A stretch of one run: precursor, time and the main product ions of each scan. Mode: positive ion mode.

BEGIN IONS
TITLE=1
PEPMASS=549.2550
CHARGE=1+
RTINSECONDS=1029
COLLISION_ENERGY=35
176.928 9
207.072 45
222.087 10
224.984 19
364.178 10
365.247 21
386.263 34
387.176 41
434.939 10
443.286 18
447.987 31
451.024 13
459.416 10
462.405 12
464.456 13
469.177 11
474.311 20
482.476 24
485.319 11
490.277 17
495.341 29
499.542 10
500.853 24
508.792 11
513.311 9
514.704 12
520.076 9
521.456 16
522.500 18
523.753 11
530.890 100
531.617 26
532.248 25
537.052 60
539.928 60
542.450 16
END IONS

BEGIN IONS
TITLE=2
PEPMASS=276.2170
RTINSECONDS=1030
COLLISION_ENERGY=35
240.212 5
258.263 100
END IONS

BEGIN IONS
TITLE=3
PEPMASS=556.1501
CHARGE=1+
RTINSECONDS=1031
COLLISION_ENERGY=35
273.083 100
393.937 10
434.900 43
END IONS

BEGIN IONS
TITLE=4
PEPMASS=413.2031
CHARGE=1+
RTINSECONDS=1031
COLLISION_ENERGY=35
128.966 13
160.167 9
191.212 11
230.855 10
236.816 34
243.148 13
244.975 11
251.092 50
281.181 10
293.219 9
298.023 12
299.031 13
301.057 21
305.847 18
311.053 43
323.105 17
324.710 23
331.077 15
332.075 28
341.150 16
341.848 17
343.257 21
343.983 29
345.032 43
347.120 14
351.033 19
353.053 36
367.232 48
378.214 15
381.223 68
384.895 9
389.870 9
394.471 23
395.332 100
396.244 14
396.961 11
END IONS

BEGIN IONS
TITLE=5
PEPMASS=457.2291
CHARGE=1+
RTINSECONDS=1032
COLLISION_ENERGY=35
439.109 100
END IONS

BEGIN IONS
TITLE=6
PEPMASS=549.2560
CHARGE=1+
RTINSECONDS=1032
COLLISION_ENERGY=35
199.216 13
207.120 21
217.060 17
239.160 15
281.056 16
282.182 10
315.107 11
329.984 11
330.676 11
345.256 23
348.241 18
369.260 29
386.071 30
387.188 100
400.242 15
417.126 24
418.175 57
419.040 17
432.052 12
451.026 27
452.095 21
464.167 12
486.342 12
492.150 27
495.070 26
496.449 10
499.708 13
502.065 12
513.424 23
522.745 61
530.865 78
534.553 16
535.216 20
536.949 15
537.648 12
539.835 11
END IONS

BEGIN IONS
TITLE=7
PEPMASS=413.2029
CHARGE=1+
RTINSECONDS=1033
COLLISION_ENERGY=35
216.857 6
230.106 15
236.866 11
239.760 11
251.180 21
265.133 4
269.175 25
293.005 20
311.231 18
323.231 10
331.884 12
343.970 9
344.845 13
347.173 14
349.074 11
353.157 10
355.129 17
367.327 11
381.239 40
383.421 13
389.352 24
395.145 100
395.932 6
396.717 8
403.820 14
END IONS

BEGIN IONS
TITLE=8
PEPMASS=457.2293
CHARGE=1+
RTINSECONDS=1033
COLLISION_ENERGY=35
359.003 6
411.202 9
412.755 4
439.184 100
440.298 12
END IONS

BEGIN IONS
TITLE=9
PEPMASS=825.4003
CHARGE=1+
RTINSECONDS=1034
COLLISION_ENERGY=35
276.948 46
365.229 5
412.420 20
413.262 7
467.058 100
530.836 10
694.543 16
717.949 20
733.064 16
746.298 28
789.344 6
802.915 11
806.897 10
END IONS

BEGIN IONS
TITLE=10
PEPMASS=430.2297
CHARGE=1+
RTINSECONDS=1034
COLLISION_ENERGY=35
145.069 15
163.069 28
250.883 100
325.054 32
END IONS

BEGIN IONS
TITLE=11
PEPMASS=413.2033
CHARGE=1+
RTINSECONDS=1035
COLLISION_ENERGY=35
199.218 52
226.852 67
242.142 11
250.147 34
251.049 20
279.093 25
293.109 52
299.047 47
311.188 8
316.271 51
325.350 51
341.167 8
358.963 15
381.368 62
382.129 6
395.280 100
396.423 58
END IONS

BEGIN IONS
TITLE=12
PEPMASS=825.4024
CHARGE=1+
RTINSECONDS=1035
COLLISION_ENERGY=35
289.187 17
393.120 8
396.331 5
413.140 7
467.241 100
485.219 8
521.466 4
535.551 23
554.062 12
645.528 8
663.348 12
693.564 38
750.560 23
751.906 29
759.472 42
766.920 24
780.428 38
793.584 15
808.153 10
809.510 9
810.659 26
END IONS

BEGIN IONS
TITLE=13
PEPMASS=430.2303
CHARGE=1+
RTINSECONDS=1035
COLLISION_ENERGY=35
145.079 14
163.021 33
250.798 100
324.943 37
412.708 19
END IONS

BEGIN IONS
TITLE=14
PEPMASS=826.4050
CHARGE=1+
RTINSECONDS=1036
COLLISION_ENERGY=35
291.307 14
374.183 9
436.345 9
467.126 39
468.159 65
471.143 6
488.308 6
502.563 12
506.391 23
513.806 28
533.414 15
540.250 23
545.520 8
559.751 32
578.475 7
650.523 6
680.562 24
685.771 21
687.869 8
695.871 96
738.549 23
744.825 26
745.472 22
752.237 100
752.855 26
753.739 12
760.172 22
762.712 11
782.137 6
794.824 65
800.028 21
803.803 18
804.703 39
807.468 16
808.856 40
809.530 19
END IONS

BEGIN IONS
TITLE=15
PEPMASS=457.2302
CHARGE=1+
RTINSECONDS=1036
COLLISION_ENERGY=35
266.930 6
295.123 8
311.774 8
325.262 5
359.403 7
375.746 14
392.218 5
400.327 4
411.157 9
439.073 100
439.717 7
448.365 8
END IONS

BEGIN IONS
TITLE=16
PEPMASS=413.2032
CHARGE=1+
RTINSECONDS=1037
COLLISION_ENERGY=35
167.212 24
184.139 9
214.248 10
217.202 26
236.742 14
249.099 8
251.053 64
271.260 5
293.345 49
298.310 24
310.964 21
320.244 7
325.123 21
326.393 22
332.715 19
340.250 10
342.779 9
347.005 24
369.259 15
381.064 31
382.100 18
383.251 13
394.205 20
395.418 100
396.372 13
END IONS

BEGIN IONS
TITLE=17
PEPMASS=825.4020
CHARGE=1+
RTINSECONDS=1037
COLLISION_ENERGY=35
252.854 20
277.073 8
379.135 6
397.355 33
467.074 100
500.115 6
559.329 20
627.218 21
680.709 99
710.387 18
735.984 33
742.374 17
759.414 31
762.933 23
807.463 14
808.368 90
END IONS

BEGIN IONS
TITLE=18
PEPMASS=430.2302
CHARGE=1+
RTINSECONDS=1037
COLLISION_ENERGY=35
145.121 18
162.928 34
250.211 12
250.873 100
324.351 4
325.013 42
412.038 7
412.763 17
END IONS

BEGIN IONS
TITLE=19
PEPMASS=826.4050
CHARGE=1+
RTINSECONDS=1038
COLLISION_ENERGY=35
346.153 12
393.029 8
397.341 9
410.892 16
413.044 12
451.270 13
492.494 13
502.379 8
554.250 13
571.392 13
587.987 9
662.274 17
664.009 41
680.401 13
681.919 19
687.792 9
688.528 42
696.263 40
729.888 27
733.509 14
735.146 31
738.110 31
738.923 15
744.388 9
746.448 13
752.702 100
760.041 8
785.746 72
786.394 7
792.927 18
794.239 35
794.959 44
808.316 46
809.287 29
810.190 20
817.525 22
END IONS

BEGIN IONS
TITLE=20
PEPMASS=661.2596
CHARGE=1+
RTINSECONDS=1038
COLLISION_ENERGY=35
252.981 8
263.317 7
272.291 10
298.367 10
336.256 10
339.955 7
349.170 8
392.412 28
393.180 16
410.757 17
417.288 9
423.172 5
429.309 5
454.217 30
455.056 33
466.347 12
498.135 5
499.594 9
503.237 14
506.219 10
514.302 59
515.316 10
528.015 18
531.844 10
575.420 5
589.287 5
603.043 16
607.092 29
617.601 20
621.273 13
629.085 6
632.685 7
633.387 22
643.341 100
644.367 10
647.374 12
END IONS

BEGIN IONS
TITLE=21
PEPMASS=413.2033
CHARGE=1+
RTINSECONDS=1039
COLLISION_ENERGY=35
121.045 6
162.110 19
187.225 19
193.101 5
242.002 13
266.128 4
268.060 7
273.342 20
274.025 7
278.985 18
280.959 5
290.883 9
293.337 4
294.110 6
311.192 7
328.296 11
333.296 4
337.396 6
344.302 35
345.913 14
348.910 5
351.390 7
352.286 13
364.215 8
366.683 11
381.439 54
382.394 5
384.712 17
385.745 10
395.392 100
411.120 19
END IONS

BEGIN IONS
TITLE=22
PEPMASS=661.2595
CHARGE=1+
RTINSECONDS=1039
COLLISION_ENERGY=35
203.255 9
249.169 5
251.304 6
264.247 9
294.354 4
318.917 10
365.357 6
386.412 6
394.072 9
424.825 14
448.200 5
455.147 21
465.119 10
467.916 6
469.102 12
484.255 12
488.265 11
495.968 4
497.049 7
514.149 100
532.080 15
557.157 7
570.769 9
577.177 9
586.268 4
592.035 5
596.161 12
602.833 23
615.507 9
625.495 16
639.655 6
642.948 42
644.005 10
647.025 5
650.233 5
END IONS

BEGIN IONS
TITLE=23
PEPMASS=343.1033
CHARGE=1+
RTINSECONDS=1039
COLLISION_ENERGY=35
156.175 33
177.095 5
181.041 71
185.112 13
187.221 5
199.062 8
205.082 7
209.075 17
211.040 21
217.885 8
230.167 9
237.275 36
261.223 6
266.219 33
275.106 19
277.697 44
279.937 9
283.263 18
285.287 13
291.058 8
296.983 44
299.309 9
307.148 9
311.670 23
314.122 11
315.880 100
324.376 15
325.321 100
326.196 25
END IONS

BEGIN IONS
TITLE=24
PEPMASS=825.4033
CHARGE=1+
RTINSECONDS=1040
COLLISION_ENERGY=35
395.284 9
439.374 32
455.235 43
464.301 27
467.204 43
470.824 5
472.052 8
509.197 6
578.065 19
588.772 17
603.112 31
663.037 18
693.219 15
714.734 18
735.214 60
747.504 86
750.404 36
761.251 7
779.022 27
781.146 61
802.403 45
803.306 100
807.495 45
810.497 64
END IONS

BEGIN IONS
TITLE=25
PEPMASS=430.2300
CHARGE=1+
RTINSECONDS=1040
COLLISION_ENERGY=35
130.165 10
145.053 5
146.131 11
147.025 7
163.040 22
166.051 17
222.101 7
228.155 8
229.079 10
249.277 5
250.913 100
256.102 5
274.114 8
281.080 5
284.354 10
300.924 4
325.241 17
327.263 4
332.151 26
348.739 9
354.726 10
356.426 4
372.762 8
379.161 31
381.932 8
387.325 15
389.210 12
391.930 10
397.685 5
412.367 49
414.807 25
420.894 19
END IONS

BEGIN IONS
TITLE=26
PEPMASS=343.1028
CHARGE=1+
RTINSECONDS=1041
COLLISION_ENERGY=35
105.070 6
115.050 6
120.136 8
129.032 11
156.102 25
163.056 9
181.170 56
203.245 5
205.023 12
218.013 8
219.058 23
228.991 9
230.187 10
241.096 8
242.780 9
244.038 6
252.732 22
257.066 18
258.987 23
262.180 9
271.249 13
274.861 24
279.138 9
280.888 25
283.175 9
288.176 9
290.077 4
315.662 35
321.152 4
325.298 100
327.385 12
330.345 6
END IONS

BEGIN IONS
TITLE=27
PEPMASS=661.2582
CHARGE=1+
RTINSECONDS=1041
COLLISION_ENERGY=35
264.128 4
277.944 5
291.015 5
336.252 9
340.221 6
386.253 4
478.271 9
496.221 29
499.402 10
514.199 100
532.292 13
570.236 15
586.196 19
625.414 5
636.313 11
643.344 26
648.159 5
END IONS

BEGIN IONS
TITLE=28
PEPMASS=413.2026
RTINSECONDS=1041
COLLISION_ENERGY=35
161.131 6
203.172 6
227.105 5
229.162 14
232.167 14
251.233 15
268.151 4
273.890 8
279.144 6
289.190 7
293.257 12
298.227 7
305.087 12
306.916 14
311.289 5
332.120 35
334.846 8
340.907 7
343.907 8
345.014 32
348.190 10
353.290 6
357.262 4
366.900 22
370.133 4
377.315 10
381.335 58
384.674 6
386.026 5
394.200 81
395.245 100
396.083 5
END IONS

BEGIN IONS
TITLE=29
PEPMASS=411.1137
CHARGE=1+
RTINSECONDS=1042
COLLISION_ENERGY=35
142.980 8
144.100 62
145.190 100
161.101 84
162.133 69
215.110 5
253.084 5
281.985 5
309.205 8
324.840 5
328.142 9
337.328 17
343.099 14
346.960 7
350.085 17
350.856 7
353.126 6
357.236 14
365.036 45
367.031 5
374.766 12
375.428 12
382.790 25
387.334 14
392.176 12
393.213 34
396.363 7
398.317 17
402.228 19
404.903 19
END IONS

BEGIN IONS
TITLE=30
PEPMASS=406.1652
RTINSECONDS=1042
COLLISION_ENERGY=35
259.154 100
END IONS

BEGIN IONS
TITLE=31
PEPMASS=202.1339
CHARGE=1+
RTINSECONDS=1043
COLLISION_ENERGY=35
76.072 4
84.058 11
113.126 37
122.084 9
130.110 17
138.012 15
148.169 5
159.156 100
166.083 45
167.044 18
174.067 51
175.154 59
185.109 5
189.785 12
193.131 19
END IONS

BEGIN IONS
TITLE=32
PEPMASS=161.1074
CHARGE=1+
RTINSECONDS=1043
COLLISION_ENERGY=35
144.086 100
END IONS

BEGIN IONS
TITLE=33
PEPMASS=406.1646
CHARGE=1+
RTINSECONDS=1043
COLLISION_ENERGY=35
259.150 100
END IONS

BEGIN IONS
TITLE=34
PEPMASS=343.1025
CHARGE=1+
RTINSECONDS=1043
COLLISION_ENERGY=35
129.155 99
156.117 12
167.118 7
181.147 45
202.072 5
216.971 4
229.036 7
236.018 5
237.890 4
245.206 5
248.105 7
255.180 6
270.300 9
275.139 25
278.824 5
280.085 11
281.101 9
281.993 9
283.241 25
284.322 6
286.357 8
297.204 13
299.115 7
300.236 16
301.344 28
305.771 12
316.087 25
321.313 5
325.108 100
326.259 8
336.957 14
END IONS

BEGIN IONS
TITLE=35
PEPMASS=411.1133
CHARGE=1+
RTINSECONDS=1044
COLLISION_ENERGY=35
116.994 5
127.930 5
135.972 5
142.956 10
161.128 86
162.110 100
189.160 6
213.136 5
296.168 4
308.810 15
321.109 10
337.294 20
343.060 8
348.923 8
351.100 7
353.805 7
362.940 9
365.126 8
367.027 18
375.167 5
392.457 20
393.193 33
END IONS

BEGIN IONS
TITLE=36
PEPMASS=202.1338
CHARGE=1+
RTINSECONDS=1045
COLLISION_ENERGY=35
98.001 24
110.052 8
113.109 25
114.955 9
122.003 8
130.171 38
132.100 24
137.956 16
146.072 8
150.120 19
156.143 82
158.052 12
158.970 76
160.124 17
166.149 19
166.999 29
173.925 84
174.943 47
184.125 100
185.021 20
END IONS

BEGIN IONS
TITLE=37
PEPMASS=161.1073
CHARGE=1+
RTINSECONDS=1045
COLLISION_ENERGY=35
144.107 100
END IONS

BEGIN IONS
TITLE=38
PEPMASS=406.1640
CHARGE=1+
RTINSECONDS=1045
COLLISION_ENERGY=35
259.116 100
388.119 4
END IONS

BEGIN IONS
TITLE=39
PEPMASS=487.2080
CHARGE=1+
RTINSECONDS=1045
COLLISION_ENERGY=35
144.154 91
161.090 100
END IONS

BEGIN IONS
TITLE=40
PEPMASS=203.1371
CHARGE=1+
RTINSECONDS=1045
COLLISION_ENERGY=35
102.073 4
104.144 9
147.002 60
158.000 5
158.973 10
160.111 42
160.955 12
169.199 5
170.202 9
175.132 34
176.177 42
184.932 100
END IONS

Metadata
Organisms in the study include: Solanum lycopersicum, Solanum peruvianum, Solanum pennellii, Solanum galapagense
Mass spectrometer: LTQ-FT (Thermo Fisher Scientific)
Run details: cultivar: LA1408; organism: Solanum galapagense; tissue: fruit
Study: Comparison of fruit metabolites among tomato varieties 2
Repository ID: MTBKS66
